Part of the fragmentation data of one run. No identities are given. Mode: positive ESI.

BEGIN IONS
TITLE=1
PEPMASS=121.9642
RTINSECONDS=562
82.062 12
121.964 100
END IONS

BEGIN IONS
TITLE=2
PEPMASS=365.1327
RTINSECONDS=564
90.978 9
153.085 3
158.964 17
159.967 3
201.110 3
207.102 4
226.949 10
270.149 4
297.127 3
305.081 3
324.019 3
358.357 4
363.214 5
365.136 100
END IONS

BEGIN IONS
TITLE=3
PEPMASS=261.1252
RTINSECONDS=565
90.977 100
126.026 89
148.004 30
157.995 27
173.074 30
196.019 28
204.023 27
END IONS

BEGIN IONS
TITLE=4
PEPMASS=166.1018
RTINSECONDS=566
81.044 3
83.059 2
84.043 4
107.060 3
123.092 1
124.087 71
125.075 8
125.084 8
126.063 2
148.089 3
149.087 2
166.098 100
END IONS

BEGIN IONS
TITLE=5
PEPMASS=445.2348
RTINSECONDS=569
90.987 9
101.061 6
158.964 9
234.023 8
237.111 10
295.170 9
316.092 6
375.205 6
377.190 8
416.376 6
443.224 18
443.259 13
443.333 61
445.241 100
END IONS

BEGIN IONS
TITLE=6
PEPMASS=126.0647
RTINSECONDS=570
84.042 6
85.074 5
108.081 4
124.083 9
126.065 100
END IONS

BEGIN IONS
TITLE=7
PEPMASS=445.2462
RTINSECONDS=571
105.071 6
243.017 7
263.965 9
275.124 7
303.131 7
310.866 6
377.194 6
389.165 16
401.248 9
402.950 7
417.294 7
443.226 13
443.326 64
445.241 100
END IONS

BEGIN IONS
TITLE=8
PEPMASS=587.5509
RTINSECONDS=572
90.977 5
123.042 6
226.945 9
331.947 5
352.893 5
474.312 5
494.889 8
494.926 7
496.901 4
584.057 6
584.387 11
584.896 7
585.064 7
587.549 100
END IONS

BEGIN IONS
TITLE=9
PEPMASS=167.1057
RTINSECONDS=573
81.042 2
82.025 3
84.031 5
84.047 6
124.087 100
125.080 17
126.080 8
137.080 5
148.087 3
150.065 4
151.013 4
151.043 3
152.006 6
167.105 31
END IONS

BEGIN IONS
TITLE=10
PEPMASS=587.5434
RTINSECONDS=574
195.971 5
209.073 4
235.965 8
300.946 5
321.914 12
474.314 5
476.755 4
494.891 5
495.905 4
583.935 5
584.394 8
584.737 8
585.464 5
587.550 100
END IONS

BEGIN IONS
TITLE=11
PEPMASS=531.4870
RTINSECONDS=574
87.044 4
90.978 10
132.985 3
148.013 5
158.960 11
195.103 3
195.966 3
226.952 9
259.005 3
295.893 4
347.152 3
363.904 3
368.899 4
531.486 100
END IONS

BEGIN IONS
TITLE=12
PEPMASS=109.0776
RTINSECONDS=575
108.081 14
108.543 7
108.626 6
109.076 100
END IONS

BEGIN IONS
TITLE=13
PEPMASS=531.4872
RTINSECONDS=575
90.976 5
134.067 2
158.962 7
195.976 3
226.951 16
227.954 2
233.028 2
331.950 2
404.139 2
497.503 2
528.742 2
529.363 3
529.410 3
531.488 100
END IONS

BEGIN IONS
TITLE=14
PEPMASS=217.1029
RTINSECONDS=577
80.948 50
83.084 4
90.976 8
121.074 4
132.001 5
134.066 4
135.073 7
148.921 4
155.150 6
176.130 4
177.087 4
178.116 6
202.089 5
217.103 100
END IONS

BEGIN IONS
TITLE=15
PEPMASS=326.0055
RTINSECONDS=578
87.976 5
90.976 100
99.045 5
105.007 10
158.963 59
175.012 5
182.125 7
189.062 5
190.026 13
213.013 5
261.901 7
263.894 5
271.094 5
284.295 5
END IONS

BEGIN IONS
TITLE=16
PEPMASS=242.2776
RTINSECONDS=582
90.982 70
95.061 34
107.969 100
117.979 32
144.067 49
146.073 47
158.963 45
190.989 51
195.969 81
213.981 49
215.134 40
222.912 43
END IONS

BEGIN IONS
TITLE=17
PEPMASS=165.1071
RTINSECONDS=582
80.049 5
82.064 4
83.061 4
106.064 4
107.033 4
107.061 9
116.975 4
121.967 5
124.057 9
124.087 100
125.075 9
145.953 4
148.087 22
149.079 6
END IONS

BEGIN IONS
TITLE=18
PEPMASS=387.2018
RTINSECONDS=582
121.099 5
124.053 6
136.088 7
153.088 7
165.085 9
216.929 6
258.073 5
261.249 7
281.129 5
321.166 7
321.190 8
341.195 19
385.261 49
387.200 100
END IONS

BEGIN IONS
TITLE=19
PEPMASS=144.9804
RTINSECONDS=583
85.040 2
121.966 100
123.965 7
131.962 11
144.982 26
END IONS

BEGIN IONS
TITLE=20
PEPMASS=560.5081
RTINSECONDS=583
90.979 14
160.972 6
173.016 6
195.975 7
226.955 6
282.277 8
416.236 7
423.249 7
515.279 9
515.305 9
557.269 7
558.495 8
558.533 7
560.511 100
END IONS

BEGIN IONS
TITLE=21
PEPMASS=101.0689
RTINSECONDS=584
83.085 13
101.071 100
END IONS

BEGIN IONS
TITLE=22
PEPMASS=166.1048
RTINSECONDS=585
82.028 2
107.058 5
124.059 3
124.087 100
125.075 9
148.086 2
149.075 3
150.066 3
END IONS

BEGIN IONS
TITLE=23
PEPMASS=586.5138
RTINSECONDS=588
90.983 23
195.968 41
216.919 23
217.936 23
226.948 29
273.956 23
317.111 24
331.943 30
355.194 24
403.295 26
494.889 70
541.774 25
583.376 40
586.510 100
END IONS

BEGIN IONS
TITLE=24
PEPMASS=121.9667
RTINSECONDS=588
105.047 8
105.072 7
107.058 8
121.965 100
END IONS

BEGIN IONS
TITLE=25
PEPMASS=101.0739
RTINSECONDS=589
83.086 3
101.070 100
END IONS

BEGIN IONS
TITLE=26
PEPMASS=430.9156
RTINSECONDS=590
90.978 30
103.022 12
158.965 53
162.995 11
168.036 16
184.078 11
226.950 100
227.952 14
243.079 12
276.977 9
293.081 9
365.134 10
428.309 31
429.287 47
END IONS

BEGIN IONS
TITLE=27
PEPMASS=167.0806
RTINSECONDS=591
81.043 6
83.061 2
84.044 9
95.857 4
124.086 100
125.070 10
126.100 5
138.104 3
148.082 5
149.089 4
149.113 3
150.063 2
150.102 3
END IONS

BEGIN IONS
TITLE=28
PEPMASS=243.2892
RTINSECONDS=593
87.979 35
90.975 21
107.966 100
131.070 28
158.971 42
171.122 21
175.033 18
186.090 21
195.972 23
198.088 41
201.022 25
202.974 23
204.143 25
243.286 55
END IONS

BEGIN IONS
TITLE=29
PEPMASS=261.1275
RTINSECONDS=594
90.949 24
90.976 100
125.034 17
126.024 48
149.058 28
161.097 15
172.052 12
173.990 17
179.098 14
188.128 16
194.016 14
218.116 15
238.877 15
256.894 13
END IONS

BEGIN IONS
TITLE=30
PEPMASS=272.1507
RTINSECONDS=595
123.100 9
135.001 8
170.029 9
189.109 8
190.080 7
203.066 10
227.025 9
229.892 9
230.141 90
231.142 12
233.021 9
254.248 7
270.279 36
272.152 100
END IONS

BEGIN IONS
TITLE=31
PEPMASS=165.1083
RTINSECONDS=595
83.062 9
85.048 2
107.063 3
108.062 3
119.973 2
123.092 7
123.862 2
124.086 100
125.073 6
125.090 10
148.087 11
149.087 3
165.112 39
END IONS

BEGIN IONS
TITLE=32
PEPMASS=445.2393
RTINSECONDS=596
89.062 5
130.084 5
179.063 5
183.064 4
241.103 6
255.099 5
259.031 5
263.958 7
279.115 6
331.950 5
399.231 11
443.239 9
443.336 45
445.241 100
END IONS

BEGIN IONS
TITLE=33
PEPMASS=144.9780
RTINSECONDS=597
85.040 3
121.966 100
122.973 2
123.963 6
131.963 10
END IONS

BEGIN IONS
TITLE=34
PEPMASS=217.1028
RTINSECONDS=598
80.948 11
82.946 3
90.976 13
134.101 3
143.074 3
148.923 3
158.964 4
174.960 5
177.107 3
189.113 5
199.154 5
200.073 3
217.105 100
END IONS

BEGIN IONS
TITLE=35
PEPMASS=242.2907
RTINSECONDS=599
80.051 32
85.095 43
87.978 36
90.976 30
107.965 100
130.068 54
147.093 29
169.091 55
173.007 64
174.015 30
195.967 46
END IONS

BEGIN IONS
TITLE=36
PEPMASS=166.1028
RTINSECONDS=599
83.059 4
84.043 4
85.044 3
124.056 2
124.086 100
125.080 8
148.088 10
149.030 2
149.090 5
END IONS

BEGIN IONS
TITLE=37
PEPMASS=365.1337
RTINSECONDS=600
83.050 4
85.097 4
90.978 13
119.087 3
121.062 3
158.965 19
163.073 5
176.090 3
213.979 3
226.950 25
227.953 3
243.102 5
363.183 4
365.136 100
END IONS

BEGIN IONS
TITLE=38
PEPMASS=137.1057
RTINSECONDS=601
96.081 13
97.071 4
107.062 5
109.075 4
122.083 7
137.107 100
END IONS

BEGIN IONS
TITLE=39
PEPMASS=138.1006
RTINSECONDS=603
95.063 9
98.096 6
121.076 12
138.104 100
END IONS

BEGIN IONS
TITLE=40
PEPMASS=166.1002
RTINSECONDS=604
84.041 2
101.974 2
109.080 2
122.100 2
123.079 2
124.087 75
125.071 4
125.090 5
125.107 2
148.089 4
149.092 2
166.098 100
END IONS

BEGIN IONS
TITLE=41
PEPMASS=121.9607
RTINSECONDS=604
83.063 91
93.045 100
END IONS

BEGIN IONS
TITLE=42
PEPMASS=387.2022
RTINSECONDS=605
80.948 13
82.944 8
190.025 10
195.099 10
195.974 14
223.110 9
283.152 10
329.132 8
341.035 9
341.193 13
385.181 14
385.216 16
385.260 86
387.198 100
END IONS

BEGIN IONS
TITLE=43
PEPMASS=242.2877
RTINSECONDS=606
106.934 5
131.025 7
152.969 5
161.074 5
173.990 16
195.970 9
226.147 7
242.285 100
END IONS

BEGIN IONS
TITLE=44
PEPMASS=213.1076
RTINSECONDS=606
87.978 80
113.099 83
136.086 100
150.843 80
152.831 67
167.110 57
170.071 87
181.094 53
195.120 63
END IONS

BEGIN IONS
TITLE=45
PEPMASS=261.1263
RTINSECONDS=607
90.976 14
105.006 5
122.984 3
126.029 20
147.985 4
158.961 15
197.088 3
202.165 3
203.136 3
204.115 5
205.075 5
219.991 3
244.132 3
261.129 100
END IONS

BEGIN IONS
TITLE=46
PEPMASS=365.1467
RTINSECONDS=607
90.977 98
91.979 18
126.030 15
158.968 68
162.997 20
163.075 15
226.952 100
227.951 23
263.972 17
295.910 20
306.178 14
308.177 17
363.155 25
363.182 26
END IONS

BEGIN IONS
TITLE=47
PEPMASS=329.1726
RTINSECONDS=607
90.977 64
134.999 48
137.060 52
148.011 41
152.848 47
158.967 48
165.109 70
185.215 64
191.015 52
207.121 42
283.152 100
286.321 59
327.145 80
327.223 53
END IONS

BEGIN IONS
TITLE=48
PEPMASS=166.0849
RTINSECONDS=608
80.949 3
81.041 3
83.061 4
84.044 5
107.059 4
124.087 100
125.087 10
147.094 2
148.084 4
END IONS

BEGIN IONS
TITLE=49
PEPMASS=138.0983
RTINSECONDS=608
98.097 11
109.081 14
138.102 100
END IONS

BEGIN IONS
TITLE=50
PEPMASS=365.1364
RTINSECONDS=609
90.975 21
123.043 3
158.964 14
163.000 3
168.038 3
184.892 3
209.088 4
226.952 35
228.965 3
230.123 3
231.064 3
241.070 3
296.044 3
365.135 100
END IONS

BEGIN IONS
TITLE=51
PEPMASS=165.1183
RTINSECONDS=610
83.062 7
84.046 4
122.075 4
124.087 100
124.114 3
125.071 10
125.086 10
132.067 2
135.106 3
147.092 6
148.090 16
149.065 3
149.082 3
END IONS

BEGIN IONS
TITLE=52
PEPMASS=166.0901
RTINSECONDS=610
83.063 5
84.046 5
124.087 100
125.072 7
148.087 13
149.083 5
END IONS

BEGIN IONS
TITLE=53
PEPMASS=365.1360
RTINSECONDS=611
90.977 23
105.034 4
132.989 7
147.015 3
158.966 33
162.995 5
181.086 6
226.951 19
227.959 3
295.152 4
323.216 4
363.132 5
363.203 5
365.137 100
END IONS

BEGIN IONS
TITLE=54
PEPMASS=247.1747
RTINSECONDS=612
80.947 4
108.066 10
124.042 6
124.088 100
125.089 17
147.059 5
148.088 5
163.105 7
165.080 4
188.117 13
190.046 5
190.149 5
191.015 6
229.112 6
END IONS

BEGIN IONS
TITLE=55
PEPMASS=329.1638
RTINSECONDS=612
90.977 100
108.990 27
137.055 23
149.054 18
152.963 23
172.990 18
181.089 24
190.970 36
191.018 34
195.961 24
199.128 18
207.127 39
283.143 30
327.149 27
END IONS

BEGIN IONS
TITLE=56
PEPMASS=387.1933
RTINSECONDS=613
80.947 41
90.979 19
99.081 21
136.092 18
168.036 18
169.032 55
183.062 36
237.113 20
255.131 17
287.138 19
341.194 53
385.179 42
385.259 100
385.288 63
END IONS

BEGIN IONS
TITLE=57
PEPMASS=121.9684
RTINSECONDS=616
108.358 5
121.965 100
END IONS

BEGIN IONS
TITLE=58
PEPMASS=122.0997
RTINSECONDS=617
83.057 4
122.097 100
END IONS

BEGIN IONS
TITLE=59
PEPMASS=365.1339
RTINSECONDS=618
87.976 4
90.977 23
101.072 3
158.965 8
163.000 3
170.030 2
226.950 24
227.956 4
295.118 3
298.977 3
305.140 3
363.176 6
363.210 5
365.136 100
END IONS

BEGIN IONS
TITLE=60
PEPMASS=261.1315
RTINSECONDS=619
90.977 13
101.907 6
126.027 5
148.010 5
149.013 6
150.097 4
158.961 4
164.106 5
172.992 5
173.012 4
173.987 3
261.134 100
END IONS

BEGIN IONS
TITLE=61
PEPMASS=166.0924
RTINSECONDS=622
83.059 5
99.052 2
107.061 2
111.059 2
123.091 6
124.087 100
125.072 12
125.092 10
147.097 2
148.086 16
END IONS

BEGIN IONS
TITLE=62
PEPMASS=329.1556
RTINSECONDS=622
90.974 16
92.981 6
123.079 6
131.068 6
184.983 8
195.972 11
196.894 6
207.126 10
233.076 6
242.031 7
258.995 6
283.149 12
288.046 6
329.159 100
END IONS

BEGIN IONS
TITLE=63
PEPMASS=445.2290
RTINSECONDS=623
105.005 16
123.081 17
140.046 24
142.075 20
146.913 18
159.043 15
259.038 17
307.147 20
331.907 20
387.166 20
399.238 66
443.215 32
443.268 20
443.334 100
END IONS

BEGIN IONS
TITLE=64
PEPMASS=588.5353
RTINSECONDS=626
80.949 52
115.077 50
195.972 77
226.894 56
226.958 92
232.117 61
259.946 48
300.146 50
306.003 53
352.901 100
399.928 92
408.940 53
519.107 56
586.528 52
END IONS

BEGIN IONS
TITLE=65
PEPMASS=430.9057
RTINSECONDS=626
90.976 68
101.073 9
158.965 19
189.988 9
226.952 100
357.147 12
365.041 14
366.011 9
382.272 11
428.265 10
428.309 51
429.203 9
429.227 12
429.287 63
END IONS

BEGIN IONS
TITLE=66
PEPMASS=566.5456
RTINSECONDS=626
101.075 12
158.965 24
226.951 33
252.267 36
264.267 90
265.276 25
282.279 29
362.922 18
430.911 18
431.915 15
548.540 100
549.542 31
563.325 14
563.374 12
END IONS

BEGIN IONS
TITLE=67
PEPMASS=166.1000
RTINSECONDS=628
84.043 3
124.087 96
125.071 5
125.089 4
137.091 3
148.089 10
166.097 100
END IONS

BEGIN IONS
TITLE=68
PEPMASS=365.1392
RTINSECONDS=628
90.976 32
109.058 2
123.040 2
135.005 4
158.963 17
162.996 2
226.951 34
239.098 3
298.974 2
305.168 2
363.156 4
363.187 3
363.219 2
365.137 100
END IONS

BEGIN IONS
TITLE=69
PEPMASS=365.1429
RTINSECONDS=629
90.977 86
158.964 78
163.005 17
171.042 7
181.122 8
203.877 7
223.034 8
226.947 100
227.955 15
228.938 12
297.070 10
309.134 8
363.177 12
363.247 8
END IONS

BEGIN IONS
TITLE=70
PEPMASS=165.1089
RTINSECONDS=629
82.028 4
84.051 4
107.063 3
109.089 3
123.092 7
124.087 100
125.083 18
133.857 5
136.099 3
137.108 3
147.091 4
148.085 12
150.108 3
165.112 26
END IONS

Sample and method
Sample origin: Homo sapiens
MS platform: impact
Preparation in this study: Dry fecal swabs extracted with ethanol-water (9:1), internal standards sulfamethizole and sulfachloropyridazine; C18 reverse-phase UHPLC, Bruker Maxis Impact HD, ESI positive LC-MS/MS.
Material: feces
Time: day 24
Clinical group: healthy
Extract: ethanol-water (9:1)
Method: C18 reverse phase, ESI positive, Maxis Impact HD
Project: Malawi Legume Study
Tags: Stool, metabolomics
